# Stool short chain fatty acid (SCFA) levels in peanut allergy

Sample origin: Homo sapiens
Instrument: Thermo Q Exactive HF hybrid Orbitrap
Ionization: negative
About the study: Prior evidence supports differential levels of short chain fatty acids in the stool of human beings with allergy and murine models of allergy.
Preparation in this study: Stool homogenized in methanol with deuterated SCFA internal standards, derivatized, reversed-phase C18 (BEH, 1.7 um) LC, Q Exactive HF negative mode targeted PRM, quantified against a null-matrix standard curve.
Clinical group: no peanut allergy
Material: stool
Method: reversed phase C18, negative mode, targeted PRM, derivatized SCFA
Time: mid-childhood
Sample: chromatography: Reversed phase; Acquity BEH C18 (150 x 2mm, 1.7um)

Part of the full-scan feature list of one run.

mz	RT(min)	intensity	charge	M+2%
286.080	7.86	1.3e4	-	-
329.956	7.86	7.7e3	-	-
162.998	7.86	6.5e3	-	-
235.990	7.87	1.6e4	-	-
339.009	7.87	9.4e3	-	-
174.997	7.87	7.3e3	-	-
436.878	7.87	6.6e3	-	-
293.126	7.87	5.7e3	-	-
170.987	7.87	1.2e4	-	-
279.074	7.87	1.1e4	-	-
168.030	7.87	1.0e4	-	-
316.071	7.87	6.2e3	-	-
273.001	7.87	5.6e3	-	-
313.099	7.88	1.3e4	-	-
211.831	7.88	5.7e3	-	-
201.906	7.88	1.6e4	-	-
164.046	7.88	8.7e3	-	-
170.987	7.89	1.1e4	-	-
322.998	7.89	7.4e3	-	-
243.010	7.89	5.5e3	-	-
218.988	7.89	1.2e4	-	-
166.926	7.89	1.1e4	-	-
289.937	7.89	6.1e3	-	-
285.037	7.90	6.1e3	-	-
294.093	7.90	6.1e3	-	-
226.898	7.91	5.5e3	-	-
235.020	7.92	8.5e3	-	-
338.010	7.92	6.9e3	-	-
225.016	7.92	6.3e3	-	-
291.884	7.92	5.8e3	-	-
328.904	7.92	1.9e4	-	-
218.988	7.92	1.0e4	-	-
252.013	7.92	8.1e3	-	-
326.904	7.92	5.6e3	-	-
235.990	7.92	1.7e4	-	-
223.092	7.92	1.4e4	-	-
201.015	7.92	7.2e3	-	-
311.017	7.92	6.4e3	-	-
254.893	7.92	6.3e3	-	-
255.922	7.92	5.8e3	-	-
332.090	7.93	2.2e4	-	-
322.061	7.93	6.6e3	-	-
266.948	7.93	6.4e3	-	-
310.888	7.93	5.9e3	-	-
308.891	7.93	9.0e3	-	-
242.034	7.93	8.4e3	-	-
206.007	7.93	5.9e3	-	-
318.876	7.93	5.8e3	-	-
190.993	7.94	1.1e4	-	-
193.087	7.94	6.7e3	-	-
220.073	7.95	1.6e4	-	-
218.988	7.95	9.1e3	-	-
297.037	7.95	6.9e3	-	-
152.978	7.95	6.7e3	-	-
222.899	7.95	6.5e3	-	-
187.007	7.95	6.3e3	-	-
256.986	7.96	8.9e3	-	-
297.153	7.96	1.0e4	-	-
320.891	7.96	9.7e3	-	-
199.002	7.97	8.5e3	-	-
185.003	7.97	5.4e3	-	-
320.904	7.97	6.2e3	-	-
330.900	7.98	8.2e3	-	-
339.200	7.98	9.1e3	-	-
174.997	7.98	7.1e3	-	-
323.079	7.99	1.1e4	-	-
207.025	7.99	5.9e3	-	-
154.990	7.99	5.5e3	-	-
296.891	8.00	1.0e4	-	-
371.016	8.00	7.5e3	-	-
155.012	8.00	7.1e3	-	-
444.128	8.00	7.1e3	-	-
361.152	8.00	6.7e3	-	-
228.991	8.00	6.6e3	-	-
301.032	8.00	6.4e3	-	-
332.923	8.00	6.4e3	-	-
355.021	8.00	6.1e3	-	-
311.017	8.00	6.0e3	-	-
234.761	8.00	2.7e4	-	-
193.009	8.00	2.2e4	-	-
214.995	8.00	1.6e4	-	-
269.042	8.00	7.6e3	-	-
202.994	8.00	5.8e3	-	-
218.989	8.00	1.4e4	-	-
180.813	8.00	9.1e3	-	-
324.994	8.00	9.0e3	-	-
314.875	8.00	7.0e3	-	-
301.049	8.00	6.8e3	-	-
405.001	8.00	6.0e3	-	-
326.905	8.00	5.8e3	-	-
230.986	8.01	2.0e4	-	-
313.032	8.01	1.1e4	-	-
187.038	8.01	1.1e4	-	-
263.015	8.01	9.6e3	-	-
155.873	8.01	9.3e3	-	-
236.759	8.01	9.2e3	-	-
177.040	8.01	7.8e3	-	-
281.006	8.01	7.7e3	-	-
207.005	8.01	7.5e3	-	-
271.002	8.02	2.3e4	-	-
196.984	8.02	2.1e4	-	-
319.039	8.02	1.4e4	-	-
399.010	8.02	1.2e4	-	-
303.008	8.02	1.0e4	-	-
337.030	8.02	2.7e4	-	-
212.996	8.02	2.7e4	-	-
216.854	8.02	2.2e4	-	-
321.018	8.02	2.0e4	-	-
452.924	8.04	2.7e4	-	-
170.987	8.04	2.6e4	-	-
305.034	8.05	2.3e4	-	-
368.035	8.05	2.0e4	-	-
154.918	8.05	2.0e4	-	-
263.157	8.06	2.6e4	-	-
301.124	8.06	2.5e4	-	-
333.035	8.06	2.4e4	-	-
381.020	8.06	2.3e4	-	-
283.021	8.06	2.2e4	-	-
307.032	8.06	2.2e4	-	-
161.893	8.06	2.1e4	-	-
371.107	8.06	2.1e4	-	-
209.112	8.07	2.0e4	-	-
241.892	8.08	2.3e4	-	-
267.010	8.08	2.1e4	-	-
235.863	8.08	1.4e4	-	-
162.019	8.09	1.5e4	-	-
319.023	8.09	1.5e4	-	-
187.038	8.09	1.4e4	-	-
165.894	8.09	1.2e4	-	-
178.993	8.09	1.1e4	-	-
201.906	8.09	2.2e4	-	-
277.877	8.09	2.1e4	-	-
163.941	8.09	1.2e4	-	-
151.039	8.09	8.3e3	-	-
308.126	8.09	2.3e4	-	-
267.848	8.09	1.9e4	-	-
195.811	8.09	1.7e4	-	-
324.859	8.09	1.0e4	-	-
160.841	8.10	1.8e4	-	-
265.890	8.10	1.5e4	-	-
201.113	8.10	1.3e4	-	-
232.935	8.10	1.1e4	-	-
219.009	8.10	1.1e4	-	-
173.828	8.10	1.1e4	-	-
339.201	8.10	1.5e4	-	-
315.834	8.10	1.4e4	-	-
196.947	8.10	1.2e4	-	-
170.833	8.10	1.2e4	-	-
279.955	8.10	1.0e4	-	-
187.873	8.10	9.8e3	-	-
287.017	8.10	9.4e3	-	-
219.846	8.10	7.3e3	-	-
265.851	8.11	2.4e4	-	-
234.762	8.11	2.2e4	-	-
171.830	8.11	2.2e4	-	-
349.938	8.11	1.9e4	-	-
160.935	8.11	1.9e4	-	-
265.911	8.11	1.7e4	-	-
350.013	8.11	1.4e4	-	-
243.947	8.11	1.2e4	-	-
229.874	8.11	9.5e3	-	-
172.830	8.11	8.2e3	-	-
433.872	8.11	7.4e3	-	-
164.928	8.11	1.5e4	-	-
202.986	8.11	1.5e4	-	-
257.026	8.11	1.4e4	-	-
299.920	8.11	1.3e4	-	-
194.057	8.11	1.0e4	-	-
193.932	8.11	8.9e3	-	-
233.947	8.11	8.5e3	-	-
158.892	8.11	8.4e3	-	-
219.045	8.11	6.5e3	-	-
357.000	8.11	6.5e3	-	-
235.004	8.11	6.4e3	-	-
166.907	8.12	1.7e4	-	-
232.945	8.12	1.5e4	-	-
282.954	8.12	1.1e4	-	-
368.890	8.12	1.0e4	-	-
315.009	8.12	9.6e3	-	-
219.863	8.12	8.6e3	-	-
221.903	8.12	8.4e3	-	-
241.883	8.12	2.3e4	-	-
421.884	8.12	1.8e4	-	-
374.907	8.12	1.7e4	-	-
189.113	8.12	8.4e3	-	-
164.046	8.12	8.4e3	-	-
227.966	8.12	7.0e3	-	-
174.914	8.12	6.8e3	-	-
293.885	8.12	1.5e4	-	-
180.813	8.12	1.1e4	-	-
396.892	8.12	1.1e4	-	-
193.926	8.12	9.4e3	-	-
265.109	8.13	2.9e4	-	-
286.909	8.13	1.9e4	-	-
283.914	8.13	1.6e4	-	-
173.023	8.13	1.3e4	-	-
187.941	8.13	8.6e3	-	-
230.986	8.13	2.0e4	-	-
228.126	8.13	1.6e4	-	-
219.950	8.13	1.2e4	-	-
232.932	8.13	1.1e4	-	-
166.014	8.14	1.3e4	-	-
442.895	8.14	1.1e4	-	-
319.039	8.14	2.4e4	-	-
187.097	8.14	2.3e4	-	-
188.933	8.14	9.4e3	-	-
365.884	8.15	2.6e4	-	-
446.907	8.15	1.9e4	-	-
193.009	8.15	2.8e4	-	-
181.976	8.15	2.5e4	-	-
328.904	8.15	2.4e4	-	-
283.002	8.15	2.0e4	-	-
263.005	8.15	1.9e4	-	-
185.916	8.15	1.6e4	-	-
242.990	8.16	2.2e4	-	-
371.107	8.16	2.2e4	-	-
212.979	8.16	2.4e4	-	-
235.990	8.16	2.3e4	-	-
349.013	8.16	2.2e4	-	-
307.032	8.16	1.9e4	-	-
153.708	8.16	1.7e4	-	-
435.120	8.16	1.6e4	-	-
335.034	8.17	2.8e4	-	-
221.005	8.17	2.8e4	-	-
263.157	8.17	2.4e4	-	-
336.994	8.17	2.1e4	-	-
313.032	8.17	1.9e4	-	-
340.025	8.18	2.7e4	-	-
304.987	8.18	2.4e4	-	-
159.893	8.18	1.8e4	-	-
452.924	8.18	2.8e4	-	-
260.078	8.18	2.6e4	-	-
200.998	8.18	1.9e4	-	-
187.018	8.18	1.6e4	-	-
267.010	8.19	2.5e4	-	-
195.811	8.19	2.3e4	-	-
188.887	8.19	2.1e4	-	-
305.034	8.19	2.0e4	-	-
283.914	8.19	1.8e4	-	-
168.030	8.19	1.5e4	-	-
334.998	8.19	1.4e4	-	-
187.888	8.21	1.4e4	-	-
196.984	8.21	1.2e4	-	-
208.073	8.21	1.1e4	-	-
241.892	8.21	1.9e4	-	-
327.975	8.21	1.4e4	-	-
233.947	8.21	1.3e4	-	-
187.038	8.21	1.3e4	-	-
150.946	8.21	1.2e4	-	-
180.899	8.21	1.1e4	-	-
281.026	8.21	1.0e4	-	-
176.952	8.21	9.0e3	-	-
234.762	8.22	2.6e4	-	-
346.954	8.22	1.7e4	-	-
153.933	8.22	1.4e4	-	-
251.015	8.22	1.3e4	-	-
229.874	8.22	1.3e4	-	-
232.932	8.22	1.1e4	-	-
247.924	8.22	1.1e4	-	-
219.009	8.22	8.8e3	-	-
262.852	8.22	8.4e3	-	-
265.911	8.22	2.0e4	-	-
224.999	8.22	1.5e4	-	-
180.989	8.22	1.4e4	-	-
304.915	8.22	1.3e4	-	-
162.838	8.22	1.2e4	-	-
302.900	8.22	1.2e4	-	-
193.926	8.22	1.0e4	-	-
207.025	8.22	9.2e3	-	-
323.910	8.22	8.7e3	-	-
212.996	8.23	2.0e4	-	-
356.831	8.23	1.1e4	-	-
154.928	8.23	1.0e4	-	-
251.822	8.23	9.1e3	-	-
154.990	8.23	7.0e3	-	-
250.888	8.23	1.3e4	-	-
236.759	8.23	1.0e4	-	-
219.863	8.23	9.5e3	-	-
168.905	8.23	6.5e3	-	-
217.890	8.23	5.7e3	-	-
199.921	8.24	2.4e4	-	-
368.890	8.24	1.1e4	-	-
350.013	8.24	9.2e3	-	-
311.834	8.24	8.7e3	-	-
286.913	8.24	6.7e3	-	-
333.039	8.24	5.8e3	-	-
349.938	8.24	2.2e4	-	-
325.863	8.24	1.3e4	-	-
445.033	8.24	7.8e3	-	-
322.161	8.24	1.8e4	-	-
301.919	8.24	1.3e4	-	-
257.026	8.24	1.2e4	-	-
287.906	8.24	9.7e3	-	-
192.890	8.24	9.0e3	-	-
161.913	8.24	8.4e3	-	-
226.899	8.24	7.0e3	-	-
263.015	8.24	6.6e3	-	-
213.104	8.25	2.0e4	-	-
192.989	8.25	1.2e4	-	-
445.112	8.25	1.1e4	-	-
266.990	8.25	7.5e3	-	-
256.847	8.25	5.6e3	-	-
188.933	8.25	7.1e3	-	-
307.875	8.25	6.9e3	-	-
254.917	8.25	6.6e3	-	-
433.873	8.25	5.9e3	-	-
222.984	8.25	5.8e3	-	-
384.995	8.26	7.3e3	-	-
207.878	8.26	6.4e3	-	-
212.998	8.26	6.2e3	-	-
273.001	8.26	6.4e3	-	-
314.875	8.26	6.4e3	-	-
320.904	8.26	5.7e3	-	-
219.845	8.27	9.1e3	-	-
164.046	8.27	7.8e3	-	-
370.887	8.27	6.1e3	-	-
242.875	8.27	6.1e3	-	-
228.161	8.27	2.7e4	-	-
355.004	8.28	5.6e3	-	-
190.993	8.28	9.8e3	-	-
174.997	8.28	6.5e3	-	-
267.848	8.28	2.3e4	-	-
388.091	8.28	2.0e4	-	-
259.817	8.28	1.5e4	-	-
168.836	8.28	1.2e4	-	-
180.812	8.28	5.5e3	-	-
326.092	8.29	2.3e4	-	-
187.097	8.29	1.5e4	-	-
292.011	8.29	6.0e3	-	-
301.032	8.29	5.7e3	-	-
172.830	8.29	1.0e4	-	-
383.054	8.29	8.7e3	-	-
421.986	8.29	8.3e3	-	-
443.031	8.29	7.9e3	-	-
299.027	8.30	1.6e4	-	-
422.994	8.30	9.0e3	-	-
461.070	8.30	8.6e3	-	-
363.043	8.30	8.0e3	-	-
295.882	8.30	5.7e3	-	-
183.007	8.30	5.7e3	-	-
333.039	8.30	5.5e3	-	-
199.002	8.30	8.7e3	-	-
207.878	8.30	7.0e3	-	-
254.917	8.30	6.5e3	-	-
262.976	8.30	5.6e3	-	-
185.003	8.31	7.1e3	-	-
179.035	8.31	6.0e3	-	-
343.119	8.31	6.1e3	-	-
298.888	8.31	6.1e3	-	-
197.963	8.32	2.5e4	-	-
294.110	8.32	8.0e3	-	-
227.011	8.32	6.4e3	-	-
429.860	8.32	6.0e3	-	-
342.826	8.32	7.5e3	-	-
215.129	8.32	6.3e3	-	-
324.859	8.32	5.7e3	-	-
339.114	8.32	1.6e4	-	-
170.986	8.32	8.3e3	-	-
339.909	8.32	6.3e3	-	-
231.008	8.32	5.7e3	-	-
214.995	8.33	1.5e4	-	-
304.918	8.33	8.7e3	-	-
154.990	8.33	5.8e3	-	-
235.991	8.33	1.6e4	-	-
361.873	8.33	1.5e4	-	-
230.900	8.33	6.9e3	-	-
187.007	8.33	6.6e3	-	-
320.904	8.33	5.5e3	-	-
235.864	8.34	1.1e4	-	-
305.918	8.34	6.3e3	-	-
364.879	8.34	6.0e3	-	-
231.008	8.34	7.1e3	-	-
182.977	8.34	6.1e3	-	-
405.001	8.34	5.5e3	-	-
185.082	8.34	5.4e3	-	-
170.987	8.35	1.0e4	-	-
401.006	8.35	7.2e3	-	-
226.901	8.35	6.7e3	-	-
385.116	8.35	6.6e3	-	-
174.997	8.36	6.5e3	-	-
293.885	8.36	1.6e4	-	-
385.977	8.37	1.5e4	-	-
324.018	8.37	6.5e3	-	-
352.175	8.37	2.2e4	-	-
354.172	8.37	9.3e3	-	-
458.144	8.37	9.2e3	-	-
249.964	8.37	7.1e3	-	-
384.186	8.37	6.5e3	-	-
251.823	8.37	6.5e3	-	-
295.022	8.37	6.3e3	-	-
353.005	8.37	5.6e3	-	-
427.042	8.37	5.6e3	-	-
326.188	8.37	5.6e3	-	-
379.194	8.38	1.4e4	-	-
242.875	8.38	7.8e3	-	-
202.918	8.38	5.8e3	-	-
315.192	8.38	2.4e4	-	-
190.993	8.38	9.0e3	-	-
257.919	8.39	6.1e3	-	-
318.876	8.39	5.8e3	-	-
